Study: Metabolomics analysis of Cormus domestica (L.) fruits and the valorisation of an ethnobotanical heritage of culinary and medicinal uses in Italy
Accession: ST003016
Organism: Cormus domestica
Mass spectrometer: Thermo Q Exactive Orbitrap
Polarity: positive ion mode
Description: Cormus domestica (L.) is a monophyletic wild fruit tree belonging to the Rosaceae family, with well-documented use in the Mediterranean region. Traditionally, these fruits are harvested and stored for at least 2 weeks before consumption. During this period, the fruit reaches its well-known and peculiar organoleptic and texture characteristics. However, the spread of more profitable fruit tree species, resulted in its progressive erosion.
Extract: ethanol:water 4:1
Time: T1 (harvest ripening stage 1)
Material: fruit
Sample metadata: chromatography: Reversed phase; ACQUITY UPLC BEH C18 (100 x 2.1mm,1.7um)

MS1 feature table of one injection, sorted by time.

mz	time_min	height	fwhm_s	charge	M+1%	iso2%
165.985	13.15	1.6e6	15	-	-	-
577.518	13.15	1.4e6	4	-	-	-
146.974	13.15	1.2e6	10	-	-	-
640.587	13.15	1.2e6	3	-	-	-
88.968	13.15	1.1e6	20	-	-	-
317.242	13.15	1.8e6	3	-	-	-
149.018	13.15	1.5e6	5	-	-	-
172.987	13.16	1.9e6	5	-	-	-
679.481	13.16	1.2e6	4	1	57	-
179.000	13.16	1.2e6	7	-	-	-
595.528	13.16	1.0e6	4	1	58	-
633.485	13.16	9.2e6	4	1	42	-
149.002	13.16	6.7e6	12	-	-	-
181.028	13.16	5.5e6	8	-	-	-
612.555	13.16	5.1e6	4	1	43	-
162.989	13.16	3.9e6	14	-	-	-
192.979	13.16	2.0e6	14	-	-	-
135.023	13.17	2.8e6	8	-	-	-
339.289	13.17	2.0e6	5	1	23	-
167.049	13.17	4.0e6	7	-	-	-
153.034	13.17	3.6e6	20	-	-	-
197.010	13.17	1.6e6	10	-	-	-
152.008	13.17	1.2e6	12	-	-	-
174.983	13.18	1.3e6	2	-	-	-
121.044	13.18	1.1e6	7	-	-	-
119.982	13.18	1.1e6	17	-	-	-
429.239	13.18	1.5e6	16	-	-	-
171.989	13.19	1.2e6	16	-	-	-
116.990	13.20	1.2e6	4	-	-	-
140.068	13.20	1.0e6	4	-	-	-
172.987	13.21	1.6e6	3	-	-	-
149.018	13.21	1.2e6	3	-	-	-
473.320	13.22	1.5e6	2	-	-	-
292.907	13.22	1.2e6	12	-	-	-
318.871	13.22	1.1e6	12	-	-	-
294.904	13.22	1.0e6	13	-	-	-
171.950	13.23	1.0e6	7	-	-	-
73.065	13.24	9.4e6	14	1	5	-
130.923	13.24	1.6e6	5	-	-	-
132.920	13.24	1.4e6	5	-	-	-
162.950	13.24	5.7e6	6	-	-	-
164.947	13.24	5.3e6	5	1	7	38
216.999	13.24	4.4e6	4	-	-	-
214.989	13.24	1.8e6	3	-	-	-
166.002	13.24	1.3e6	3	-	-	-
138.983	13.24	1.0e6	3	-	-	-
173.947	13.24	1.0e6	7	-	-	-
154.955	13.25	3.3e6	3	-	-	-
249.025	13.25	2.5e6	4	-	-	-
156.954	13.25	1.8e6	2	-	-	-
161.950	13.25	1.6e6	2	-	-	-
163.956	13.25	1.2e6	3	-	-	-
176.025	13.26	1.4e6	10	-	-	-
154.976	13.27	1.5e6	6	-	-	-
141.951	13.27	6.9e6	8	-	-	-
327.900	13.27	1.2e6	6	-	-	-
146.980	13.28	6.8e6	8	-	-	-
293.877	13.28	1.4e6	7	-	-	-
325.903	13.28	1.2e6	6	-	-	-
94.955	13.28	9.3e6	7	-	-	-
269.910	13.28	4.0e6	7	-	-	-
312.922	13.28	1.4e6	4	-	-	-
295.874	13.28	1.3e6	6	-	-	-
180.979	13.29	4.3e6	8	-	-	-
96.953	13.29	3.9e6	8	-	-	-
148.953	13.29	3.7e6	11	-	-	-
143.998	13.29	3.4e6	10	-	-	-
103.955	13.29	2.8e6	11	-	-	-
182.977	13.29	1.9e6	8	-	-	-
271.909	13.29	1.8e6	7	-	-	-
150.951	13.29	1.7e6	9	-	-	-
310.924	13.29	1.7e6	4	-	-	-
112.966	13.29	6.3e6	15	-	-	-
114.964	13.29	2.9e6	16	-	-	-
157.978	13.29	2.7e6	17	-	-	-
157.963	13.29	2.0e6	27	-	-	-
105.954	13.29	1.4e6	8	-	-	-
242.880	13.29	1.0e6	6	-	-	-
244.878	13.29	1.0e6	5	-	-	-
156.042	13.30	1.1e6	9	-	-	-
140.068	13.30	2.2e6	11	-	-	-
159.961	13.30	1.1e6	19	-	-	-
182.023	13.32	1.6e6	10	1	19	-
125.039	13.33	7.7e6	22	-	-	-
102.970	13.35	1.8e6	3	-	-	-
149.997	13.35	1.2e6	13	-	-	-
136.989	13.35	7.6e6	27	1	3	-
183.086	13.35	4.7e6	20	-	-	-
165.075	13.35	1.5e6	27	-	-	-
143.034	13.36	1.1e6	1	-	-	-
196.003	13.37	9.9e6	15	-	-	-
175.988	13.39	2.6e6	25	-	-	-
141.958	13.40	7.0e6	4	-	-	-
145.990	13.40	1.3e6	30	-	-	-
119.987	13.40	1.1e6	16	-	-	-
143.034	13.41	1.3e6	4	-	-	-
198.097	13.41	1.3e6	44	-	-	-
161.981	13.43	1.5e6	29	-	-	-
171.033	13.44	2.3e6	21	-	-	-
175.025	13.44	1.5e6	20	-	-	-
